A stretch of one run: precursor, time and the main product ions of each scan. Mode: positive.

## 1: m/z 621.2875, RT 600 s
over 20%: [413.971	415.966	475.999	477.993	540.004	541.007	558.016]
up to 20%: [254.931	267.934	289.941	291.934	309.958	331.956	351.963	393.967	395.964	414.967	455.987	457.979	478.991	538.009	557.964]

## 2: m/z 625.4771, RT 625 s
over 20%: [622.031	623.029]
up to 20%: [245.936	252.927	270.928	341.145	393.970	400.285	413.975	455.982	475.995	477.979	540.002	558.017	559.021	621.922	621.976	622.971]

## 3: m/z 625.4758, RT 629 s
over 20%: [622.027	623.024]
up to 20%: [119.005	200.855	223.060	239.096	274.932	287.822	294.923	311.949	355.084	393.968	414.969	415.973	457.318	457.989	475.989	477.990	540.006	542.018	558.005	621.916]

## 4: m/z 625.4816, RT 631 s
over 20%: [622.027	623.023]
up to 20%: [215.090	269.939	285.946	333.946	351.961	371.963	393.973	457.324	457.988	477.005	478.011	539.916	539.953	540.014	569.921	621.933	622.925]

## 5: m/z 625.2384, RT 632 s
over 20%: [457.325	622.030	623.031]
up to 20%: [104.989	119.009	191.973	287.955	289.946	352.941	361.134	393.961	415.972	458.331	475.976	477.987	478.993	540.006	540.981	558.018	602.013	621.965	623.475]

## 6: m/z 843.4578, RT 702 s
over 20%: [158.966	226.951]
up to 20%: [90.975	230.958	639.436	639.495]

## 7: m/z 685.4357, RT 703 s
over 20%: [685.434]
up to 20%: [458.278]

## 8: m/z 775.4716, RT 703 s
over 20%: [639.495	640.506]
up to 20%: [116.049	125.091	303.230	349.988	359.255	640.076	640.446	641.505]

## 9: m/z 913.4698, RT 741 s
over 20%: [226.953]
up to 20%: [158.968	200.947	227.953	268.958	287.177	294.945	295.945	362.918]

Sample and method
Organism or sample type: Mus musculus
Instrument: maXis
Preparation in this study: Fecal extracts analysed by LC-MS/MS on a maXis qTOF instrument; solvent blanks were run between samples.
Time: before antibiotics
Material: feces
Treatment: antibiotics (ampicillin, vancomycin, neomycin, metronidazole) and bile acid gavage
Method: maXis qTOF, LC-MS/MS
Dataset: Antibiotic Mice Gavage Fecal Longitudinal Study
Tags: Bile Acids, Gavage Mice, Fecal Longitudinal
